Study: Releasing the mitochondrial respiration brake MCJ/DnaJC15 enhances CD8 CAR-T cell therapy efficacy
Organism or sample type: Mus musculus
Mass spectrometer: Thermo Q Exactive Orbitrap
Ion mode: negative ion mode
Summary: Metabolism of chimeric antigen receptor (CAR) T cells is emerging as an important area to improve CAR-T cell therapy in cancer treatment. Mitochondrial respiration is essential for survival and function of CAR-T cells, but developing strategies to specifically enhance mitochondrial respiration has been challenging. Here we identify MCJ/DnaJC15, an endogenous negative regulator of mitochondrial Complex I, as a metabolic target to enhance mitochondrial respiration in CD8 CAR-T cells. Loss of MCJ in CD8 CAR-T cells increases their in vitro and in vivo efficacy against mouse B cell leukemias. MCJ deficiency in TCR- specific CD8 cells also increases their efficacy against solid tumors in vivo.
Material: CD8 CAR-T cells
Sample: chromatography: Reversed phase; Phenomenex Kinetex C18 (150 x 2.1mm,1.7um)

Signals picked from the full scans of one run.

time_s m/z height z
56 167.834 6.2e4 -
56 214.981 5.8e4 -
56 183.898 5.6e4 -
56 242.976 3.3e5 1
56 78.919 3.0e5 -
56 140.012 2.0e5 -
56 176.970 1.8e5 -
56 122.988 1.6e5 -
56 129.879 7.6e4 -
56 116.035 7.2e4 -
56 182.967 6.7e4 -
56 378.134 6.6e4 -
56 173.869 6.5e4 -
56 121.009 5.9e4 -
56 134.988 5.7e4 -
56 158.939 5.4e4 -
56 129.936 5.2e4 -
56 207.009 4.0e5 1
56 103.040 3.1e5 -
56 221.025 2.0e5 -
56 176.950 1.5e5 -
56 295.080 1.2e5 -
56 224.978 7.5e4 -
56 289.946 7.2e4 -
56 384.107 5.5e4 -
57 207.942 3.3e5 -
57 256.955 8.3e4 -
57 238.969 6.5e4 -
57 190.859 8.1e4 -
57 220.960 4.6e5 -
57 163.953 3.4e5 -
57 222.956 1.9e5 -
57 303.961 5.5e4 -
57 131.035 1.4e5 -
58 121.030 1.7e5 -
58 130.965 1.0e5 -
58 161.937 8.6e4 -
58 127.001 4.9e5 -
58 78.919 2.9e5 -
58 121.030 1.9e5 1
58 125.024 1.8e5 1
58 110.985 5.8e4 -
59 96.960 5.5e5 -
59 141.017 4.3e5 -
59 127.040 1.7e5 -
59 236.977 7.8e4 -
59 83.050 5.3e4 -
59 80.917 2.9e5 -
59 333.092 5.1e4 -
59 115.040 5.2e5 1
59 267.074 1.3e5 1
59 187.061 7.3e4 -
60 120.032 1.5e5 -
60 157.051 6.0e4 -
60 78.959 3.3e5 -
60 218.103 3.5e5 1
61 78.919 2.9e5 -
61 328.045 4.9e5 1
61 126.965 4.2e5 -
61 145.051 3.9e5 1
61 140.012 2.0e5 -
61 199.893 1.3e5 -
61 125.024 1.1e5 -
61 232.065 1.1e5 -
61 80.917 2.8e5 -
62 154.905 7.5e4 -
62 178.966 5.5e4 -
62 109.041 9.1e4 -
63 267.880 5.3e4 -
63 346.056 1.2e5 -
63 147.959 8.0e4 -
63 238.892 1.1e5 -
63 116.929 5.2e5 -
63 199.893 1.5e5 -
64 140.012 2.0e5 -
64 155.903 7.8e4 -
64 356.112 5.2e4 -
64 194.947 3.5e5 -
64 78.919 2.8e5 -
64 126.965 4.4e5 -
64 80.917 2.9e5 -
64 164.957 2.8e5 -
65 201.077 5.9e4 -
65 177.968 4.7e5 -
65 198.895 9.0e4 -
66 194.947 3.5e5 -
66 176.936 2.8e5 -
66 98.025 1.9e5 -
66 174.947 1.3e5 -
66 133.014 9.1e4 -
66 80.917 2.8e5 -
66 212.910 1.3e5 -
66 214.906 5.2e4 -
66 159.066 2.4e5 1
66 216.928 2.3e5 -
66 65.015 5.5e4 -
67 196.895 1.8e5 -
67 219.087 7.1e4 -
67 177.968 4.8e5 -
67 129.056 3.4e5 -
67 194.947 3.3e5 -
67 379.097 2.2e5 1
67 98.025 1.9e5 1
67 140.012 1.9e5 -
67 171.066 1.7e5 1
67 131.071 1.0e5 -
67 80.917 3.0e5 -
67 213.908 1.5e5 -
67 138.056 7.8e4 -
67 178.051 1.2e5 -
67 314.905 1.1e5 -
68 141.017 5.4e5 -
68 140.012 1.9e5 -
68 83.025 5.8e5 -
68 74.025 1.4e5 -
68 88.988 9.1e4 -
68 368.112 6.1e4 -
69 178.973 1.0e5 -
69 98.974 5.2e4 -
69 198.918 9.6e4 -
70 141.017 5.1e5 -
70 127.001 4.8e5 -
70 74.025 1.5e5 -
70 83.050 3.5e5 1
71 78.919 2.9e5 -
72 336.887 8.1e4 -
72 78.959 5.7e5 -
73 141.017 5.7e5 -
73 127.001 4.8e5 -
73 78.959 5.7e5 -
73 207.066 5.6e4 -
74 89.024 1.6e5 -
74 171.066 1.5e5 1
74 111.009 1.4e5 -
74 121.030 1.2e5 -
75 173.082 8.2e4 -
76 141.017 5.7e5 -
76 98.025 2.1e5 -
76 99.020 6.9e4 -
76 173.082 4.4e5 1
77 126.965 4.4e5 -
77 147.045 8.6e4 -
77 232.059 7.0e4 -
77 191.020 5.6e4 -
77 74.025 1.5e5 -
77 172.098 2.0e5 1
77 140.012 1.3e5 -
78 83.025 5.8e5 -
78 80.917 2.9e5 -
78 75.009 2.6e5 -
78 98.025 2.1e5 -
78 74.025 1.6e5 -
78 194.906 1.2e5 -
78 121.030 1.1e5 -
78 165.019 2.7e5 -
78 164.957 1.9e5 -
78 89.024 1.5e5 -
78 140.012 1.2e5 -
78 115.051 1.2e5 -
78 86.025 1.1e5 -
78 103.004 1.1e5 -
80 80.917 3.0e5 -
81 112.986 3.3e5 -
81 141.017 5.8e5 -
82 80.917 2.8e5 -
83 141.017 6.0e5 -
83 78.959 3.9e5 -
84 141.017 5.8e5 -
84 98.025 2.0e5 -
84 75.009 2.1e5 -
84 113.036 8.2e4 -
84 127.001 5.0e5 -
84 74.025 1.5e5 -
85 78.919 2.9e5 -
85 165.019 2.5e5 -
85 235.974 6.0e5 -
86 78.959 3.6e5 -
86 78.919 2.9e5 -
86 98.025 1.9e5 -
86 120.032 1.4e5 -
87 126.965 4.5e5 -
87 165.019 2.5e5 -
87 84.991 1.1e5 -
87 307.112 4.5e5 1
88 78.959 3.1e5 -
88 426.022 5.5e4 -
89 80.917 2.9e5 -
89 165.019 2.4e5 -
89 192.067 6.1e5 1
89 74.025 2.0e5 -
90 78.959 3.1e5 -
90 98.025 2.0e5 -
90 141.017 5.5e5 -
91 74.025 1.8e5 -
91 89.024 1.4e5 -
91 141.017 6.1e5 -
92 165.019 2.4e5 -
92 221.082 6.4e4 1
92 235.974 5.3e5 -
93 80.917 2.7e5 -
